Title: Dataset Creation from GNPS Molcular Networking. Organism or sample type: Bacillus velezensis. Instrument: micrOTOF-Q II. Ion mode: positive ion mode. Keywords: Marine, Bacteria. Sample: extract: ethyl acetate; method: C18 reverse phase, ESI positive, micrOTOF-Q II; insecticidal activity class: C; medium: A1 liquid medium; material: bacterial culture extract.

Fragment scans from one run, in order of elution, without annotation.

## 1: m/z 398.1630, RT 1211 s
#ProductMz Abund
91.051 16
92.057 6
105.065 6
121.088 4
262.110 100
263.113 19
264.115 13
329.235 4
345.230 4
398.162 64

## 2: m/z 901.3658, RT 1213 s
#ProductMz Abund
293.165 47
359.147 55
369.134 55
454.162 54
487.236 55
495.357 67
511.248 82
512.410 100
538.290 45
564.294 54

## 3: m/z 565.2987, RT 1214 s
#ProductMz Abund
439.280 50
440.280 22
486.264 30
487.279 13
504.263 25
505.285 18
506.264 9
546.282 20
563.321 10
565.300 100

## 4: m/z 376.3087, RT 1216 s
#ProductMz Abund
91.050 35
93.063 21
95.080 82
97.063 27
105.066 42
107.083 100
109.099 38
119.083 27
135.112 56
357.281 28

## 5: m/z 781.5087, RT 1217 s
#ProductMz Abund
133.086 51
287.170 25
309.182 25
357.284 100
375.284 38
398.279 23
415.267 26
441.266 24
617.366 37
745.437 27

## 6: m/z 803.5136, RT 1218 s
#ProductMz Abund
172.117 6
246.756 6
353.224 6
411.166 6
413.237 7
414.124 7
415.280 100
454.281 6
456.322 13
560.151 7

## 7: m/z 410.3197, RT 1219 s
#ProductMz Abund
105.070 5
107.085 3
109.103 3
119.083 2
321.260 4
339.266 9
340.269 2
357.278 100
358.283 22
359.289 3

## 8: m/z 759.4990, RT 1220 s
#ProductMz Abund
296.687 60
308.714 66
335.214 65
338.092 66
344.311 88
367.204 83
368.192 96
415.242 70
520.344 75
740.453 100

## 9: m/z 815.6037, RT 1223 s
#ProductMz Abund
337.250 8
369.277 74
370.280 52
371.284 8
387.288 100
388.290 59
389.295 11
405.297 22
406.300 16
424.315 7

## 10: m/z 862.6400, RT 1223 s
#ProductMz Abund
369.277 98
370.281 100
371.282 21
387.287 46
388.290 47
440.334 66
441.337 71
442.342 20
846.619 40
847.616 27

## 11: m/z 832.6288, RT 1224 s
#ProductMz Abund
369.277 87
370.281 66
387.287 57
388.293 35
405.300 21
406.302 13
423.310 16
440.336 100
441.337 74
442.342 15

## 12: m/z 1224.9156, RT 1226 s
#ProductMz Abund
369.277 41
387.288 100
388.290 25
405.298 23
440.334 72
441.337 23
815.601 37
816.602 18
832.626 58
833.633 35

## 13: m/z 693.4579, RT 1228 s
#ProductMz Abund
133.084 100
353.216 59
397.252 45
476.309 72
503.302 50
520.328 61
564.367 59
608.377 63
652.412 96
693.451 75

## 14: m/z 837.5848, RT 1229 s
#ProductMz Abund
415.290 2
416.268 3
434.284 2
445.291 100
446.295 77
447.298 14
448.197 2
448.289 2
449.172 3
837.574 6

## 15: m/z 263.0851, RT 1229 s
#ProductMz Abund
113.054 10
114.040 19
115.044 6
116.037 4
140.049 100
141.059 21
167.065 27
168.085 6
185.061 4
213.066 6

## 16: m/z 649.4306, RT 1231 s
#ProductMz Abund
133.084 90
371.227 77
415.251 93
432.277 84
459.281 85
503.308 74
520.334 87
547.326 100
564.359 75
608.386 91

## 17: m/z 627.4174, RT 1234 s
#ProductMz Abund
133.088 100
371.226 75
415.250 92
432.283 80
459.277 77
476.307 72
503.303 77
564.350 71
591.357 60
608.383 73

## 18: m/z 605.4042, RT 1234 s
#ProductMz Abund
133.082 100
371.227 60
415.254 78
432.277 48
459.276 84
503.302 71
520.336 54
547.326 79
564.356 66
591.362 46

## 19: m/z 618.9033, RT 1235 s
#ProductMz Abund
133.079 42
307.149 45
309.199 100
327.196 46
371.222 63
413.255 49
415.249 78
441.253 41
547.326 84
617.391 54

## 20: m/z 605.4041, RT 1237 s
#ProductMz Abund
133.083 100
327.198 49
371.224 59
415.252 66
459.278 52
476.307 41
503.309 62
547.331 65
564.354 49
591.362 41

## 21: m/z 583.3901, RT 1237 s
#ProductMz Abund
133.086 100
327.199 59
353.216 37
371.222 70
415.256 78
459.282 82
503.303 59
520.338 43
547.333 54
564.356 41

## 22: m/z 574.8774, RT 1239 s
#ProductMz Abund
133.083 73
303.231 41
309.185 44
327.202 90
371.225 67
415.254 98
432.284 50
459.271 54
503.306 100
547.342 55

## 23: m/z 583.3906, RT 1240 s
#ProductMz Abund
133.085 100
283.174 28
327.200 42
371.229 84
415.255 48
459.277 67
503.303 41
520.331 28
547.329 47
564.361 32

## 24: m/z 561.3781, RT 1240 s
#ProductMz Abund
133.085 100
283.174 52
327.200 76
371.225 92
415.253 88
432.280 26
459.278 77
476.305 35
503.303 65
547.333 30

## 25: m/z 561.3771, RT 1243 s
#ProductMz Abund
133.086 100
283.174 43
327.200 50
353.217 27
371.228 68
415.256 59
459.281 45
503.304 51
520.335 23
547.335 39

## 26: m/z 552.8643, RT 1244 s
#ProductMz Abund
133.086 89
283.175 63
327.202 66
371.236 59
372.235 38
415.265 100
416.312 41
459.299 43
503.309 58
551.247 46

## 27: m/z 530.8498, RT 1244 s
#ProductMz Abund
105.067 35
133.087 86
283.176 54
327.198 52
371.229 39
415.248 100
459.272 98
503.304 35
528.412 48
529.344 56

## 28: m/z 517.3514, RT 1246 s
#ProductMz Abund
133.085 46
283.174 31
315.217 22
327.203 42
371.223 43
415.254 40
459.275 28
503.302 20
514.312 75
515.316 100

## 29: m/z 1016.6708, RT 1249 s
#ProductMz Abund
131.069 3
133.085 12
303.226 3
514.310 5
515.326 5
529.345 3
530.287 8
999.648 5
1000.654 6
1016.669 100

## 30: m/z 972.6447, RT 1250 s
#ProductMz Abund
113.056 5
131.070 6
133.085 27
283.151 4
527.271 4
536.281 4
955.625 7
956.607 26
957.653 9
972.641 100

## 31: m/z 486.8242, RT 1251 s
#ProductMz Abund
103.050 39
119.084 48
133.080 41
283.172 50
327.195 100
371.231 63
391.345 40
415.256 89
459.285 51
485.284 54

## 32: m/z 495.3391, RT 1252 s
#ProductMz Abund
119.081 19
133.084 72
283.172 57
315.216 28
327.199 63
371.223 43
414.301 40
415.291 100
416.294 19
459.282 39

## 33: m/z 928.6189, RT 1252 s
#ProductMz Abund
327.189 37
414.301 66
439.371 41
492.323 100
493.331 36
514.303 36
801.472 36
912.585 79
913.599 79
914.596 34

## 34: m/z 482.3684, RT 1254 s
#ProductMz Abund
105.067 43
108.042 27
109.096 26
115.069 21
120.091 36
309.223 26
331.245 28
411.320 21
465.331 100
480.296 35

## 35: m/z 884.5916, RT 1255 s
#ProductMz Abund
90.061 32
133.084 40
342.194 45
386.220 33
394.212 34
473.478 33
674.447 30
868.561 86
869.575 100
870.634 31

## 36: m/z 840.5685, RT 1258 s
#ProductMz Abund
133.090 10
353.219 8
445.325 7
542.369 7
673.445 6
674.460 6
823.538 17
824.543 49
825.549 20
840.571 100

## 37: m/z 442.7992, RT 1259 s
#ProductMz Abund
95.079 14
105.064 17
131.087 16
351.304 27
352.301 38
369.309 100
370.322 83
371.314 33
387.326 52
388.339 19

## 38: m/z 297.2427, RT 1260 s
#ProductMz Abund
103.053 17
105.068 60
115.050 50
117.065 100
128.045 13
143.078 36
144.082 77
145.081 15
278.232 14
280.237 12

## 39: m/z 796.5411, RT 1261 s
#ProductMz Abund
133.086 5
497.337 3
541.376 4
629.427 5
630.434 5
674.461 3
779.514 24
780.516 22
781.512 7
796.539 100

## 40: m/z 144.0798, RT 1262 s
#ProductMz Abund
112.022 18
113.027 100
115.020 13
126.029 32

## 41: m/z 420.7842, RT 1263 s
#ProductMz Abund
91.053 28
109.070 28
165.102 31
271.112 28
278.113 29
302.095 56
359.224 57
383.331 100
384.232 32
419.250 47

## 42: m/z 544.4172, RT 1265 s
#ProductMz Abund
98.089 7
121.063 23
380.330 49
381.331 14
475.321 41
476.320 15
493.331 36
494.333 11
542.334 6
544.412 100

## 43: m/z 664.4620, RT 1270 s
#ProductMz Abund
133.082 11
309.188 9
365.259 17
409.291 10
497.350 19
541.366 11
585.409 8
647.433 81
648.443 21
664.460 100

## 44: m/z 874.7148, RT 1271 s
#ProductMz Abund
350.288 42
365.325 58
367.296 100
368.312 52
386.315 42
439.375 58
440.349 44
443.322 39
858.675 68
859.680 78

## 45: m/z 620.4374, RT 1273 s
#ProductMz Abund
133.085 25
297.177 22
341.202 17
365.262 34
409.300 18
491.281 19
547.333 29
603.402 100
604.417 22
620.432 91

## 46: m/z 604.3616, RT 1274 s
#ProductMz Abund
109.098 16
130.043 27
131.048 15
265.091 11
306.270 12
322.116 11
334.277 44
480.343 100
481.334 29
588.344 15

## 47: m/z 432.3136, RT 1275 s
#ProductMz Abund
107.084 32
121.063 22
272.209 18
296.289 100
297.281 27
321.259 27
322.261 26
339.267 55
414.301 24
430.265 19

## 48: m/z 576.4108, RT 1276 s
#ProductMz Abund
297.165 51
341.209 53
365.291 36
419.261 28
497.334 39
523.360 30
536.522 26
559.376 100
560.380 29
574.369 33

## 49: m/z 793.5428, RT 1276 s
#ProductMz Abund
105.069 6
365.219 7
367.307 5
419.249 5
451.309 5
465.228 6
565.341 10
566.336 11
779.510 7
793.536 100

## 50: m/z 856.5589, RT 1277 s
#ProductMz Abund
105.048 63
262.091 67
310.031 61
332.094 63
542.151 100
543.167 68
722.395 58
840.538 88
841.477 58
841.620 66

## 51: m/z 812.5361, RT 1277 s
#ProductMz Abund
91.040 12
339.254 13
354.226 12
377.214 15
406.690 13
408.252 12
446.270 15
513.329 14
795.510 28
812.532 100

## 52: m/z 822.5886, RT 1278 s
#ProductMz Abund
339.249 94
361.283 69
375.308 64
381.201 70
415.341 60
430.286 60
442.184 78
471.323 67
789.439 73
806.557 100

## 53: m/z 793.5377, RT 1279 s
#ProductMz Abund
314.921 4
365.028 4
365.218 20
366.209 5
379.261 4
537.308 6
538.343 4
565.339 12
759.356 4
793.536 100

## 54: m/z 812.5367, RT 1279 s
#ProductMz Abund
316.116 22
362.205 19
381.251 19
397.300 29
436.164 21
480.508 22
517.216 21
534.408 22
796.510 51
812.542 100

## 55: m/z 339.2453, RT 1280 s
#ProductMz Abund
96.044 64
105.026 72
107.082 69
109.095 71
112.017 64
144.930 62
285.246 100
296.153 85
322.169 74
323.250 72

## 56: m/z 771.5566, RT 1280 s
#ProductMz Abund
102.089 15
337.231 29
339.245 76
361.244 94
455.322 36
611.434 42
612.449 18
752.476 25
768.506 68
769.514 100

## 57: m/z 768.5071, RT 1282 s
#ProductMz Abund
133.084 4
137.061 6
339.249 8
361.245 10
455.310 11
456.318 5
611.430 4
751.467 16
752.493 10
768.507 100

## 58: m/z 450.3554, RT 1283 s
#ProductMz Abund
105.072 8
107.082 11
281.227 24
299.229 9
307.226 6
379.295 100
380.306 23
381.309 14
397.309 46
398.317 8

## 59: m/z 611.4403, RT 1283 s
#ProductMz Abund
102.089 23
307.260 43
339.255 21
558.398 54
575.418 100
576.409 46
577.393 24
593.417 82
594.419 36
595.432 30

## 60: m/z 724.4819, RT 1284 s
#ProductMz Abund
293.211 4
337.238 5
595.324 3
687.431 5
705.453 3
707.463 26
708.463 15
709.453 4
722.411 4
724.484 100

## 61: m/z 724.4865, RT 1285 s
#ProductMz Abund
109.026 8
133.085 2
293.205 5
397.263 2
441.264 2
595.330 5
707.454 31
708.465 14
709.466 3
724.484 100

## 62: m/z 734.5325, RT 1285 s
#ProductMz Abund
133.082 9
291.242 7
307.263 8
559.383 16
715.500 16
717.507 22
718.536 14
731.447 8
732.554 39
734.536 100

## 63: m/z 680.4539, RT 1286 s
#ProductMz Abund
109.026 8
133.083 5
293.205 9
337.240 10
661.404 8
663.424 52
664.443 28
665.422 5
678.423 5
680.452 100

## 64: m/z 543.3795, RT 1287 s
#ProductMz Abund
107.090 19
109.065 11
292.056 26
337.253 28
354.275 100
355.289 33
372.291 27
390.305 22
391.295 13
505.356 15

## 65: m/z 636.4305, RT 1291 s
#ProductMz Abund
137.057 5
293.206 11
337.241 7
371.223 5
381.263 8
425.290 5
507.277 17
619.400 87
620.403 32
636.431 100

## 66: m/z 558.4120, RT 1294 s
#ProductMz Abund
133.079 48
283.252 66
327.194 41
357.279 34
415.272 55
416.256 55
526.340 37
539.297 34
541.398 100
542.394 86

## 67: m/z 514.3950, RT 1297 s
#ProductMz Abund
102.051 13
105.035 15
133.084 15
326.278 14
329.141 16
351.170 14
371.226 19
453.331 15
497.375 100
499.230 15

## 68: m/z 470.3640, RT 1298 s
#ProductMz Abund
126.084 56
128.067 52
133.082 68
327.203 100
377.205 59
414.266 46
416.323 86
451.210 86
454.374 67
468.293 91

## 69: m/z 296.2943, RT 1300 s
#ProductMz Abund
91.044 100
105.064 90
107.087 82
117.065 74
128.086 28
130.070 80
262.724 34
276.211 52
280.083 60
281.120 84

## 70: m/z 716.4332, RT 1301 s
#ProductMz Abund
130.039 24
290.207 12
291.219 9
358.369 10
390.256 9
399.175 11
406.206 10
684.445 9
714.483 12
716.433 100

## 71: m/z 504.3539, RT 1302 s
#ProductMz Abund
119.085 7
269.134 8
287.149 9
293.210 18
294.212 10
375.201 100
376.212 17
487.323 64
488.330 16
504.346 12

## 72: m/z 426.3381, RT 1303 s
#ProductMz Abund
281.104 39
283.171 100
289.179 34
291.085 57
355.254 41
371.274 42
373.289 38
381.119 41
409.325 76
424.329 61

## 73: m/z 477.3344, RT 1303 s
#ProductMz Abund
105.076 100
301.209 50
326.113 63
336.111 53
362.185 65
405.128 50
424.039 50
459.322 57
460.339 52
475.156 50

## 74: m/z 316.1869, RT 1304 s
#ProductMz Abund
91.048 34
105.051 31
110.064 30
117.073 31
123.081 26
128.061 21
130.071 25
143.087 52
256.167 100
257.161 60

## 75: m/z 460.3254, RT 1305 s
#ProductMz Abund
107.080 7
284.083 5
293.215 6
331.176 100
332.188 7
348.300 5
443.292 35
444.289 4
457.328 11
458.331 36

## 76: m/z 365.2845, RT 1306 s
#ProductMz Abund
100.030 23
109.088 22
137.041 21
293.156 29
313.216 30
314.218 28
335.055 20
336.141 20
342.084 21
363.241 100

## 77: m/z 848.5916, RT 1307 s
#ProductMz Abund
286.998 27
299.068 45
355.073 47
356.062 32
359.044 27
371.098 100
372.107 45
429.083 39
445.122 60
447.101 23

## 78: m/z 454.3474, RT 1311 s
#ProductMz Abund
105.068 16
119.081 7
313.268 24
323.264 9
365.320 14
383.303 100
384.308 36
385.310 11
401.317 42
402.337 9

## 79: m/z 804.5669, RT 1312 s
#ProductMz Abund
275.065 26
336.213 26
366.258 25
529.191 24
627.555 25
677.408 25
691.487 44
772.465 57
787.553 25
804.578 100

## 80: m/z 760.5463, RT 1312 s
#ProductMz Abund
291.204 14
364.108 9
399.245 11
471.309 21
485.296 10
514.301 9
647.426 13
728.457 25
758.521 15
760.539 100

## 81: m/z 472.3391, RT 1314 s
#ProductMz Abund
105.065 10
107.089 11
112.080 15
271.205 55
355.260 17
395.293 100
396.296 27
454.333 90
455.339 24
472.340 26

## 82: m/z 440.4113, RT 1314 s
#ProductMz Abund
102.082 6
105.064 4
275.162 3
283.255 10
300.289 4
340.320 28
341.322 4
387.252 4
388.243 4
440.407 100

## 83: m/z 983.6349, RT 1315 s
#ProductMz Abund
164.027 12
277.204 15
297.178 15
431.121 12
454.351 15
554.834 11
850.803 13
867.575 23
868.564 100
869.561 56

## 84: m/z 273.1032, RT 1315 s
#ProductMz Abund
96.061 2
103.055 7
105.031 6
113.042 4
140.047 31
141.051 6
167.058 7
168.061 5
181.061 3
273.100 100

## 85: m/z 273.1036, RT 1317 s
#ProductMz Abund
91.053 2
95.074 3
96.082 3
105.030 6
107.065 3
140.052 28
141.052 6
167.061 4
271.172 3
273.102 100

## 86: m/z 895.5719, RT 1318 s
#ProductMz Abund
316.031 18
357.182 21
366.115 23
383.205 22
395.322 18
426.239 20
615.328 19
780.515 89
781.531 100
782.519 26

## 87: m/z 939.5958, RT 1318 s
#ProductMz Abund
270.014 17
342.066 19
418.132 31
428.245 22
520.178 19
627.384 17
695.358 26
824.534 100
825.564 83
826.558 29

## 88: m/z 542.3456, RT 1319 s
#ProductMz Abund
315.173 49
316.175 18
335.240 13
353.251 87
354.249 40
371.260 77
372.257 30
427.302 100
428.299 33
542.339 23

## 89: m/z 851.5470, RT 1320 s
#ProductMz Abund
121.060 6
278.227 5
355.062 7
371.089 5
446.128 5
735.476 42
736.488 100
737.491 31
738.494 12
836.529 11

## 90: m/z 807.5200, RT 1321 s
#ProductMz Abund
133.082 3
277.217 10
279.207 3
369.388 3
691.457 80
692.467 100
693.468 27
791.521 4
792.486 3
807.518 8

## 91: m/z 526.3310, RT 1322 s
#ProductMz Abund
283.176 10
315.188 100
316.190 36
336.255 14
353.234 14
355.245 10
427.311 32
428.301 17
491.268 11
526.326 24

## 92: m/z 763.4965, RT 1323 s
#ProductMz Abund
121.064 3
133.087 2
277.219 4
647.435 100
648.441 49
649.443 13
649.642 3
746.459 4
747.478 2
763.505 8

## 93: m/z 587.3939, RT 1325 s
#ProductMz Abund
121.064 3
267.260 1
321.241 2
359.204 21
360.212 2
371.231 1
471.330 100
472.333 28
473.342 4
585.274 1

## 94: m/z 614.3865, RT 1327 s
#ProductMz Abund
309.145 73
323.198 66
367.194 95
371.229 81
415.261 100
441.257 60
483.252 83
520.330 80
599.356 63
612.307 61

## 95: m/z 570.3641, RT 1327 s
#ProductMz Abund
256.176 43
273.237 50
371.228 68
471.345 80
500.236 55
503.317 45
521.340 55
536.279 49
552.428 100
555.414 69

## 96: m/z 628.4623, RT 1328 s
#ProductMz Abund
121.062 3
274.117 1
403.230 11
427.297 2
471.340 2
515.358 100
515.959 2
516.356 13
591.347 1
625.397 1

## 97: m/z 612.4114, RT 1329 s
#ProductMz Abund
119.082 33
133.091 38
265.174 45
309.204 43
371.221 61
415.250 100
503.317 34
608.377 64
609.358 49
610.367 39

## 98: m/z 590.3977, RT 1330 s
#ProductMz Abund
133.083 60
353.227 27
359.205 45
371.227 21
415.250 34
457.319 22
459.287 34
471.333 75
472.338 100
547.355 24

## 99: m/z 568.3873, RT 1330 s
#ProductMz Abund
119.079 58
322.224 65
323.248 56
327.203 73
359.235 56
432.260 47
435.160 46
459.268 100
503.315 68
533.377 57

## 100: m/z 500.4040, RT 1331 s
#ProductMz Abund
154.088 10
262.178 37
282.293 12
356.321 54
357.313 14
403.243 23
482.396 100
483.385 47
498.220 12
500.406 50

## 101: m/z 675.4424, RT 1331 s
#ProductMz Abund
121.062 4
147.075 3
353.222 3
447.273 4
537.340 3
559.384 100
560.387 44
561.380 11
562.373 3
658.428 3

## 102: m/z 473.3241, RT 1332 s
#ProductMz Abund
95.078 12
107.037 6
333.200 6
395.294 11
413.306 100
414.316 28
415.312 12
438.360 7
455.312 6
471.328 16

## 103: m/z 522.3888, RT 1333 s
#ProductMz Abund
270.079 11
288.085 20
289.093 4
344.079 4
415.243 3
484.359 3
503.339 4
520.176 7
520.350 4
522.386 100

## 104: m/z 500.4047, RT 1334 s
#ProductMz Abund
262.176 36
282.274 27
331.181 18
356.314 47
373.359 16
403.223 18
482.392 100
483.389 45
498.366 17
500.404 73

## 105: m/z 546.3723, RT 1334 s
#ProductMz Abund
123.078 57
133.085 71
315.180 49
327.187 50
459.299 76
475.314 52
494.325 100
495.325 51
503.311 79
510.320 59

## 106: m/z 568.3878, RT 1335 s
#ProductMz Abund
133.083 42
287.990 38
371.226 67
415.243 80
459.282 100
503.301 63
520.330 48
525.284 40
547.339 37
566.338 57

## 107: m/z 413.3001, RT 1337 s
#ProductMz Abund
105.071 14
109.101 11
143.073 11
279.114 14
350.164 14
353.239 12
368.020 12
377.287 13
397.203 13
413.299 100

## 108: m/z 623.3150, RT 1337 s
#ProductMz Abund
270.024 15
427.294 14
429.219 11
441.207 11
459.279 13
516.344 16
546.370 11
616.894 12
621.404 17
623.321 100

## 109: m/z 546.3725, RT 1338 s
#ProductMz Abund
327.196 62
351.213 29
371.218 100
372.235 39
415.265 59
447.278 44
459.286 87
504.319 31
543.413 30
544.361 42

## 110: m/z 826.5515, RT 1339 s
#ProductMz Abund
145.124 23
303.216 20
351.057 19
353.210 20
413.056 18
465.332 18
495.302 28
809.500 33
810.522 26
826.546 100

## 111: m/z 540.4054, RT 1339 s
#ProductMz Abund
117.083 28
327.194 36
365.207 55
375.263 25
421.277 100
422.276 61
481.307 73
488.300 35
523.399 26
538.317 41

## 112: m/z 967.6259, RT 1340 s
#ProductMz Abund
111.076 17
286.128 14
329.120 14
495.311 87
496.080 12
496.307 100
497.290 77
498.288 17
499.292 13
568.333 16

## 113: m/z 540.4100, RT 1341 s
#ProductMz Abund
291.204 61
292.058 89
353.243 58
403.249 67
421.260 100
481.292 69
521.311 70
523.386 67
538.336 91
540.402 66

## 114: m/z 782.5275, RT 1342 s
#ProductMz Abund
284.161 4
308.206 4
309.178 8
329.079 4
367.220 4
669.429 6
765.506 21
766.503 12
767.504 6
782.522 100

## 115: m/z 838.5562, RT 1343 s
#ProductMz Abund
275.193 31
294.026 29
296.059 35
351.184 34
355.126 41
411.210 30
465.196 32
472.165 30
496.300 35
838.544 100

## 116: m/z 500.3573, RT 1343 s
#ProductMz Abund
272.184 35
273.147 39
327.201 47
327.289 62
355.276 43
356.278 100
465.341 32
482.354 38
498.285 43
500.360 84

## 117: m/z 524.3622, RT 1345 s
#ProductMz Abund
147.088 11
279.149 10
283.173 29
309.199 10
327.199 20
371.224 13
397.238 11
415.258 14
459.278 37
522.354 100

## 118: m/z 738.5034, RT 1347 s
#ProductMz Abund
121.066 3
263.209 2
279.198 2
307.213 2
633.417 3
721.472 28
722.466 12
723.447 3
736.490 4
738.496 100
